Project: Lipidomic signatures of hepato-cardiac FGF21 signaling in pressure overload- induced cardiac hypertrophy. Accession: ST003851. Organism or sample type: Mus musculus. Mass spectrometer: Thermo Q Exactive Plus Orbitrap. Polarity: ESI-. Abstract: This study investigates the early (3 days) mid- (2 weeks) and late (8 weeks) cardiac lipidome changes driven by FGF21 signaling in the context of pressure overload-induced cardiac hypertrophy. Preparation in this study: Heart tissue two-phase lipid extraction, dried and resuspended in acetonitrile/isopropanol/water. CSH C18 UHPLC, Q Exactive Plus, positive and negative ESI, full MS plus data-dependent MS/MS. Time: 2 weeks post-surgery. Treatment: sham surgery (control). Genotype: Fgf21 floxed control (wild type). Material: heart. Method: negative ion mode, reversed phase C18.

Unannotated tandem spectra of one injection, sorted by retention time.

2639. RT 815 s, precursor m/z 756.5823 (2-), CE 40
756.5851:100 280.2358:67 279.2327:59 281.2392:26 307.2653:8 493.3501:5 140.0102:4 494.3488:3 309.2768:3 196.0369:3 335.2961:2 1300.4559:2 476.3380:2 1009.7571:2

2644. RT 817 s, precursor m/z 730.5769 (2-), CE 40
281.2481:100 730.5767:83 309.2798:15 466.3300:7 140.0105:6 253.2184:6 448.3197:3 331.2132:3 655.4332:3 654.4005:3 328.8303:2 183.3077:2 200.5629:2 179.2047:2

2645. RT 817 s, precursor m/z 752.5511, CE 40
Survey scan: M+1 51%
115.9193:100 158.9745:23 116.9271:3 99.9242:2

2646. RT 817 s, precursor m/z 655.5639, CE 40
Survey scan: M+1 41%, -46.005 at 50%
61.9868:100

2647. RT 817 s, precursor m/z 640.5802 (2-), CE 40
594.5752:100 337.3316:14 338.3338:9 336.3281:9 593.5688:6 294.2874:5 546.5542:4 238.2261:4 293.2834:4 564.5661:3 592.5691:3 237.2227:3 295.2913:3 96.6012:2

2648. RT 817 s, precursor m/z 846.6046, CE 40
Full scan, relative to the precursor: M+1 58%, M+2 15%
327.2334:100 339.3286:91 78.9574:75 846.6099:52 786.6226:40 280.2373:22 283.2411:21 279.2318:19 803.1765:16 604.4205:16 281.2457:15 140.0099:15 701.1429:14 334.6611:14

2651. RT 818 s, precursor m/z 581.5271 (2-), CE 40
535.5208:100 297.2907:54 1163.3787:32 643.7830:31 889.4664:30 718.9265:28 526.6487:27 394.2237:26 573.8603:26

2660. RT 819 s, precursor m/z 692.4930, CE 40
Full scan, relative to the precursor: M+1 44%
115.9193:100 436.2539:13 692.4936:10 99.9243:7 116.9271:6 644.4746:5 674.4862:3

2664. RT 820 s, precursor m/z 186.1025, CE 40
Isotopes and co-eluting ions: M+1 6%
186.1028:100 170.0714:20 115.9193:17 145.0758:5 142.8965:5 99.9240:5 116.9947:5 166.9917:4 92.9944:4 158.8917:3

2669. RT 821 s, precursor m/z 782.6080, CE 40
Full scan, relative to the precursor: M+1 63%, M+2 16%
279.2321:100 78.9574:19 620.6005:16 71.0122:16 59.0123:16 115.9192:11 179.0565:11 151.1352:10 408.3333:10 119.0328:9 263.0500:8 101.0231:8

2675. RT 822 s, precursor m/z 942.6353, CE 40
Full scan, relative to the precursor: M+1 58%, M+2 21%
115.9193:100 158.9744:23 116.9274:3

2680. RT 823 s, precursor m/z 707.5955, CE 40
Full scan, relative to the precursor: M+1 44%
61.9868:100

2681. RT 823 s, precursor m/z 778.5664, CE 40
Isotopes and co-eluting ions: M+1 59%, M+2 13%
115.9193:100 158.9744:24 116.9272:4 99.9244:3

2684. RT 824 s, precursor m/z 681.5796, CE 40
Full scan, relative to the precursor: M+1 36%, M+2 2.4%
61.9868:100

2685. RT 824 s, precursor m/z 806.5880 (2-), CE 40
115.9193:100 359.2971:61 116.9194:41 158.9743:39 746.5976:34 255.2332:21 117.9170:20 329.2487:20 159.9744:15 269.2497:14 160.9727:10 241.2177:9 305.2488:9 162.8925:8

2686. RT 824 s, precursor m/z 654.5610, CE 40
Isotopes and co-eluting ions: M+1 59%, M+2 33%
334.9977:100 591.9421:94 495.0858:93 94.9224:91

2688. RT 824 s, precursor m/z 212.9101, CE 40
118.9228:100 212.9107:24 192.9897:17 164.9954:8 173.0010:6 144.9889:5 68.9940:5 116.9946:4 112.9839:4 152.9949:3 128.9944:3 193.0069:3 197.9911:3 172.9859:3

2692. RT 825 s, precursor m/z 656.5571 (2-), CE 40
723.2662:100 822.7068:97 563.1856:95 435.8405:92 540.7539:90 150.4668:88 296.9291:83 385.7458:81 291.5071:81 139.9848:81 310.2280:80 373.1896:79 389.6621:78

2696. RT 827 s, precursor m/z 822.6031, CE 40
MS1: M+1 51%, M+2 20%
303.2333:100 339.3268:57 822.6029:37 78.9575:22 303.2671:9 531.6794:8 783.9976:8 82.0680:6 192.8568:6 60.0494:5

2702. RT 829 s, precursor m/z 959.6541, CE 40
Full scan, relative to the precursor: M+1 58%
115.9193:100 158.9745:34 116.9273:3 99.9242:3

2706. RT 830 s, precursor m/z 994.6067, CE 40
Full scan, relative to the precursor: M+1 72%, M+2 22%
90.9319:100 91.9298:86 149.9358:84 78.9575:66 193.9259:64 90.9222:38 192.9280:33 107.9247:31 109.9404:28 89.9241:21 888.5919:18 93.9452:17 604.3416:16 147.9201:10

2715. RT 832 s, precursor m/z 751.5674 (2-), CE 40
115.9193:100 158.9744:38 116.9269:5 552.7177:3 892.5857:3 109.9093:3 951.7718:3 691.0729:3 204.9584:3 545.4356:3 145.3653:3 179.7069:3 628.9731:2 184.2160:2

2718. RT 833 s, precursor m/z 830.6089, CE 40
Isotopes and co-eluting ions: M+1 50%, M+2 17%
327.2332:100 830.6063:41 78.9575:37 283.2431:30 520.3760:23 140.0105:11 502.3697:7 59.0122:6 686.3481:6 115.9192:5 196.0384:5 438.0206:5 762.6726:5 564.0801:4

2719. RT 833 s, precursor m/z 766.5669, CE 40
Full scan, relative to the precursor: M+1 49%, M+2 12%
115.9193:100 158.9746:24 292.1448:5 588.5811:5 303.2340:4 533.9111:4

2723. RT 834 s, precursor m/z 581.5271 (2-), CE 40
535.5162:100 297.2921:62 661.1513:51 115.2669:50 510.8517:49 997.8333:47 365.1041:47 267.8148:43 759.8220:42 179.4175:41 346.5573:40 81.2749:39 153.7346:37 278.9418:36

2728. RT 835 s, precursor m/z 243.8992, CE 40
61.9868:100 115.9194:48 243.8999:24 197.9059:19 158.9745:8 159.8933:4 215.8462:4 151.9127:4 217.9010:3 99.9242:3

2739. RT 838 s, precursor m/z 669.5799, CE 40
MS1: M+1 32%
61.9868:100

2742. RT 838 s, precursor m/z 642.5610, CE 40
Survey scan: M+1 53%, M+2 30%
539.0740:100 214.1735:75 125.1589:66

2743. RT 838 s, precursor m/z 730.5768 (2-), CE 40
283.2638:100 730.5779:80 255.2331:50 464.3185:6 140.0103:5 311.2941:4 196.0369:3 446.3038:3 492.3443:2 267.2682:2

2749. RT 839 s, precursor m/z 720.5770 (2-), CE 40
112.9841:100 942.0036:10 115.9196:9 1267.0610:8 734.0283:8 906.7587:7 222.1112:7 211.6770:7 131.6940:7 171.3521:6

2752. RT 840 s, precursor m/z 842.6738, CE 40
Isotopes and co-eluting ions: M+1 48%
796.6703:100 634.6183:47 71.0124:40 89.0228:35 101.0229:24 59.0122:22 378.3737:21 113.0228:15 119.0335:13 85.0278:10 265.9646:8 630.0378:7 170.7995:7 105.0088:6

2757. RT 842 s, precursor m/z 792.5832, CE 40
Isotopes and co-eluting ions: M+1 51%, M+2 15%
115.9193:100 158.9745:22 116.9273:4 99.9245:2

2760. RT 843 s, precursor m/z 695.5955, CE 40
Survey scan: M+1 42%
61.9868:100 115.9193:5

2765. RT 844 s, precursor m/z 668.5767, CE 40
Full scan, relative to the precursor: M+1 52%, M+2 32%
115.9197:100 659.3625:97 475.4917:80 102.0760:72 137.1146:69 62.0052:64

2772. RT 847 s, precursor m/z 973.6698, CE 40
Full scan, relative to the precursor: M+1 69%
115.9193:100 158.9745:33 116.9275:3 99.9243:3

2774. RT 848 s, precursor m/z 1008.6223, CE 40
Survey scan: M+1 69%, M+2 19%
90.9319:100 149.9357:98 91.9300:92 78.9575:78 193.9257:66 90.9222:55 902.5914:31 107.9249:27 192.9283:26 109.9406:23 89.9243:16 93.9457:14 618.3622:12 327.2334:12

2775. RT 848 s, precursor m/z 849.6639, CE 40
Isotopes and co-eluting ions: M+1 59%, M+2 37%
78.9575:100 799.6716:69 168.0421:25 799.8089:5 789.6794:4 692.6080:4 799.5222:4 445.9632:3 819.9868:3 311.2662:3 545.5622:3 234.2538:3 536.2456:3 144.8322:3

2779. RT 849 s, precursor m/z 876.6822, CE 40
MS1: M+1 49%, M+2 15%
61.9868:100 78.9574:11 799.6766:9 876.6790:3 442.2440:3 741.3998:3 542.4130:3 704.6804:3 302.1965:2

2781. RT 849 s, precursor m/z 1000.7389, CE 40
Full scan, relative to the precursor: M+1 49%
1000.7404:100 327.2327:56 255.2327:42 78.9573:33 126.8900:14 283.2430:11 530.1779:10 609.7692:9 687.1462:9 92.0416:7 79.9946:7

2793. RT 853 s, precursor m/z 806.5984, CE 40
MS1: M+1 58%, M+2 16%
115.9193:100 158.9744:25 99.9244:3 116.9270:3

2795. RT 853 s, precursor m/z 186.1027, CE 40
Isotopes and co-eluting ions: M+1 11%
186.1028:100 115.9193:29 170.0714:20 116.9942:8 99.9243:6 145.0759:5 61.9867:4 166.9918:4 142.8966:4 92.9942:4 70.0610:2 60.0476:2 154.9198:2

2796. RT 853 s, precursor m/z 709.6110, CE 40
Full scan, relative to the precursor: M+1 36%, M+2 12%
61.9868:100

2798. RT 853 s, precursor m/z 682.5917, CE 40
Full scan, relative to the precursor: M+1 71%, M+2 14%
382.3523:100 561.3310:99 383.9714:99 284.7622:92 55.8947:89

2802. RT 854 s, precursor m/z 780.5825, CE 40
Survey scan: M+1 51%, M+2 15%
115.9194:100 158.9745:22 99.9241:3 116.9271:2

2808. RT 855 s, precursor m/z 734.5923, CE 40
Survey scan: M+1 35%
68.9942:100 112.9842:90 391.7989:3 410.3688:3 94.8693:3 87.0751:3 252.1858:2 57.9762:2

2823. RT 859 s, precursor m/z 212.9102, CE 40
118.9229:100 212.9106:21 192.9903:8 68.9941:5 112.9843:4 173.0012:3 164.9956:3 144.9894:3 116.9940:2 172.9854:2 152.9945:2

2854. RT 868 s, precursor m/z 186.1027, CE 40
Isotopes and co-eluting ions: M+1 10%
186.1029:100 115.9194:53 170.0714:19 99.9243:7 145.0761:5 61.9868:5 142.8961:5 116.9944:5 116.9194:4 125.0952:3 100.9448:3 158.8921:3 166.9926:3 114.0331:2

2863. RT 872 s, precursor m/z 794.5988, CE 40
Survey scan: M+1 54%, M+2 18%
115.9193:100 158.9745:25 99.9243:4 116.9272:3

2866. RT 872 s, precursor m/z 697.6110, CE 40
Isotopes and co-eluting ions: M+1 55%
61.9868:100

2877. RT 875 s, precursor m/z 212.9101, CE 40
118.9229:100 212.9105:25 192.9906:6 68.9941:5 112.9843:4 164.9957:3 116.9945:2

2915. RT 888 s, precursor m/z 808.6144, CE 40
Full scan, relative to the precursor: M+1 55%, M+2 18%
115.9193:100 158.9745:26 116.9271:3 99.9243:3

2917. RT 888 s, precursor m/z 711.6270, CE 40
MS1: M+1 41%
61.9868:100

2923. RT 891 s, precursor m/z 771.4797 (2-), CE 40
279.2326:100 327.2331:32 415.2271:28 152.9947:27 283.2428:12 463.2248:10 280.2361:10 1215.7175:8 799.5002:3 328.2375:3 616.3660:3 1263.7419:3 1216.7223:3 416.2298:2

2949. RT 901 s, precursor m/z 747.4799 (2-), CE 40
279.2326:100 415.2264:21 152.9948:20 327.2334:12 280.2364:8 423.3283:5 463.2292:4 283.2426:4 1215.7255:3 1167.7272:3

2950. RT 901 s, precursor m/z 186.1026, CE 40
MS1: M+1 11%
186.1028:100 170.0712:19 158.8913:3 97.9299:3 91.0144:3 140.9352:3

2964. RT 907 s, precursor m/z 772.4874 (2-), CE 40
279.2325:100 281.2480:71 327.2335:54 152.9945:42 415.2251:30 283.2438:20 463.2284:18 280.2395:13 329.2483:8 1217.7461:8 417.2432:7 1178.2778:7 351.3699:6 799.5060:6

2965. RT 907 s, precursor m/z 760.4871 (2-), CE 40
279.2326:100 305.2483:45 152.9947:29 415.2264:28 327.2331:15 280.2369:9 441.2405:9 283.2433:6 628.5262:6 463.2269:5 1193.7377:5 306.2507:5 1163.4536:4 1125.4517:3

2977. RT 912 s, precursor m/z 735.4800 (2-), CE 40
279.2325:100 303.2326:22 152.9946:20 415.2261:20 280.2363:9 1399.4667:4 151.1532:4 1068.2073:4 506.0657:3 116.2414:3 165.9275:3

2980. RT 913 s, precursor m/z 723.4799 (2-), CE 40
279.2326:100 415.2265:17 152.9948:12 280.2364:8 1167.7251:4

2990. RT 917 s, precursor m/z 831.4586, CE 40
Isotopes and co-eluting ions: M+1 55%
78.9575:100 831.4594:99 279.2332:90 152.9949:43 415.2268:33 433.2370:10 695.4736:9 96.9681:9 812.7727:8 464.7021:8 162.1638:7 191.8520:7 75.1025:6

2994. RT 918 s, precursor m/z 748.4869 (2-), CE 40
279.2326:100 281.2482:47 152.9948:26 415.2267:24 327.2338:14 280.2359:9 283.2430:4 282.2516:4 463.2268:4 416.2301:4 417.2433:4 1169.7402:3 1217.7511:2 748.4884:2

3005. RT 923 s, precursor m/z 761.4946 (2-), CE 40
279.2325:100 307.2641:57 415.2258:34 152.9947:29 327.2342:23 280.2368:10 281.2489:7 443.2561:7 1195.7627:7 305.2500:7 283.2444:7 416.2326:5 463.2303:5 606.3824:4

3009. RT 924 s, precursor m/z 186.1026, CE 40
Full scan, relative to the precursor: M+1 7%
186.1029:100 170.0714:20 166.9915:7 145.0758:6 158.8920:6 92.9943:4 145.1201:3

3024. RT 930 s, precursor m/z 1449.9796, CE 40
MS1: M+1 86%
1449.9819:100 279.2325:84 152.9947:38 697.4829:35 695.4675:34 415.2265:26 281.2484:17 433.2362:7 833.4764:4 831.4599:4 753.5090:3 751.4944:3 417.2419:3

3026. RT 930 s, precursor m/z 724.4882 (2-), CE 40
279.2324:100 281.2481:41 280.2359:20 415.2263:18 152.9946:18 282.2515:8 416.2303:5 678.6830:4 1170.7527:3 417.2378:3 1169.7400:2

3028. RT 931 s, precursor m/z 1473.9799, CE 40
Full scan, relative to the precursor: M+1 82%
1473.9801:100 279.2325:63 152.9947:41 415.2260:19 697.4832:15 719.4666:14 281.2486:14 721.4831:12 695.4678:12 280.2359:5 433.2363:4 305.2498:4 417.2429:4 303.2319:4

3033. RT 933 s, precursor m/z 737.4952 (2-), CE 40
279.2327:100 307.2639:41 415.2269:21 152.9947:18 280.2355:9 443.2543:3 1167.7205:3 281.2477:3 308.2676:2 592.3597:2 1195.7416:2

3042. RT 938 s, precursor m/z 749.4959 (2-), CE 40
281.2484:100 279.2328:53 152.9949:34 415.2274:19 282.2520:18 327.2350:14 417.2431:12 280.2361:10 416.2309:6 401.1910:6 307.2643:6 394.1207:5

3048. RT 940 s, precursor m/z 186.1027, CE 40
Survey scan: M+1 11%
186.1027:100 170.0711:18 145.0754:6 125.0956:4 116.9946:4 170.8227:3 70.0599:3 79.8997:3 50.9880:3

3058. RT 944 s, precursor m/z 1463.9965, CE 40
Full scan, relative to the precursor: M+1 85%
1463.9974:100 279.2327:86 152.9947:46 711.4990:33 695.4680:28 415.2255:20 295.2633:18 433.2375:6 281.2484:4 697.4854:4 709.4847:4 431.2622:3 831.4670:3 751.4948:3

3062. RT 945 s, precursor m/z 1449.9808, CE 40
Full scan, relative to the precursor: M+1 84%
1449.9812:100 279.2325:78 152.9947:37 697.4827:32 695.4678:30 415.2265:25 281.2483:16 433.2365:6 280.2365:4 696.4713:4 417.2422:4 833.4745:3 831.4642:3 751.4968:3

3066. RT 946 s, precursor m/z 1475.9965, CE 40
1475.9955:100 279.2325:62 152.9947:41 415.2265:18 281.2483:18 723.5002:15 695.4691:14 721.4847:13 697.4835:12 307.2635:9 433.2352:5 417.2406:4 280.2342:3 719.4666:3

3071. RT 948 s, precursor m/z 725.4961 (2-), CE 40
281.2484:100 279.2326:79 152.9946:27 415.2268:21 282.2513:19 280.2354:18 417.2409:10 1169.7397:5 416.2314:4 1170.7489:4 753.5090:2 1171.7368:2

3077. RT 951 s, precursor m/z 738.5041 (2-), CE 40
279.2326:100 281.2482:40 307.2639:37 415.2265:27 152.9948:25 280.2341:21 309.2802:17 308.2677:11 282.2520:8 279.2636:5 1169.7377:4 916.4189:4 416.2309:4 505.4090:3

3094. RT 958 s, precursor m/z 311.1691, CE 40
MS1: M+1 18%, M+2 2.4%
311.1689:100 183.0113:43 197.0270:3 216.0093:2 69.0770:2 250.9935:2 290.9860:1 119.0487:1 202.9922:1 239.0745:1 230.9871:1

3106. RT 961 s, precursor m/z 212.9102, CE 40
118.9229:100 212.9104:27 192.9896:11 164.9961:5 68.9942:4 112.9843:4 116.9945:4 193.0071:4 172.9842:3 173.0010:3 144.9897:2

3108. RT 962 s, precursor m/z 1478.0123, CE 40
1478.0123:100 279.2325:71 152.9947:41 415.2267:19 723.4982:18 281.2481:17 697.4825:16 695.4678:16 725.5140:14 309.2792:10 307.2642:9 433.2362:6 417.2436:4 781.5465:2

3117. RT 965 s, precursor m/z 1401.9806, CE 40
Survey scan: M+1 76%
1401.9808:100 255.2331:75 152.9947:36 671.4673:28 673.4825:26 391.2274:19 281.2482:16 279.2325:14 409.2388:6 96.9681:5 809.4761:4 415.2271:4 807.4612:3 729.5131:2

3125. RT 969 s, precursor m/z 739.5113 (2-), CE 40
279.2325:100 281.2484:86 309.2796:56 152.9946:28 415.2277:27 307.2651:16 280.2364:12 417.2422:7 739.5125:6 282.2525:5 1197.7852:4 310.2849:4 445.2673:4 1311.4559:4

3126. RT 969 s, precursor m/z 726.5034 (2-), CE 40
281.2480:100 279.2330:57 152.9950:20 415.2282:17 417.2433:14 255.2336:13 282.2513:9 280.2358:9 307.2644:7 283.2628:7 927.2747:4 1103.5249:4 640.8104:4 110.7436:3

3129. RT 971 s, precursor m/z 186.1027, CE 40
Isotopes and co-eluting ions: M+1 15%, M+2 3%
186.1027:100 115.9193:36 170.0710:22 127.8884:6 184.0428:6 145.0762:6 142.8966:6 116.9940:6 61.9869:5 99.9245:4 158.8918:4 54.9195:3 66.0172:3

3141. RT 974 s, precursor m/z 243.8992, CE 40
61.9868:100 115.9193:55 243.8998:22 197.9059:19 158.9745:10 217.9007:4 116.9273:2 151.9127:2 99.9244:2

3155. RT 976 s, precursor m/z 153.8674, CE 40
153.8676:100 61.9868:15 69.9087:3 103.9759:2

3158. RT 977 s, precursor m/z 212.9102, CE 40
118.9229:100 212.9105:26 112.9841:4 68.9942:4 192.9899:4

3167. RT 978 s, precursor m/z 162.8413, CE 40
116.9195:100 162.8414:68 92.9943:23 142.9913:13 118.9914:12 91.0177:7 118.9233:7 61.9869:6 119.0491:5 115.9198:4 94.9934:3 142.9234:3

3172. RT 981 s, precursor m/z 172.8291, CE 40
172.8298:100 61.9868:19 111.0802:16 152.9962:7 104.9942:6 132.9895:6 129.0909:5 111.0438:5 87.0071:5 155.0340:5 129.0544:4 59.0122:4 128.8798:3 127.8723:3

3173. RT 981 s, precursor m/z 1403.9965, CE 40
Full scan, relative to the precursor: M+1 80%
1403.9962:100 255.2331:75 673.4826:52 152.9947:39 281.2482:30 391.2270:16 809.4789:6 729.5095:5 96.9679:5 409.2380:5 417.2380:4

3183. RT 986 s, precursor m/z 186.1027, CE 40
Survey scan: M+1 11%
115.9193:100 186.1028:74 170.0718:14 61.9868:11 100.9446:10 99.9242:8 127.8881:5 116.9194:5 145.0758:4 116.9272:4 158.8917:4 116.9947:4 125.0957:3 111.8928:3

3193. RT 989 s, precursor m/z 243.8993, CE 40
61.9868:100 243.8997:26 115.9193:26 197.9057:22 158.9745:5 151.9125:2

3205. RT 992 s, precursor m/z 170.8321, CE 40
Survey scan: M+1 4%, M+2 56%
170.8323:100 61.9868:25 104.9942:10 92.9942:7 142.9915:5 124.8937:3 125.8911:2 102.9984:2 120.9895:2 150.9999:2 127.0751:2 140.1593:1 109.0546:1 67.9400:1

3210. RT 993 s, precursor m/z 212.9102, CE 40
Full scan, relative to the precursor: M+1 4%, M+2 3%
118.9229:100 212.9105:26 68.9942:4 112.9841:4 192.9896:3
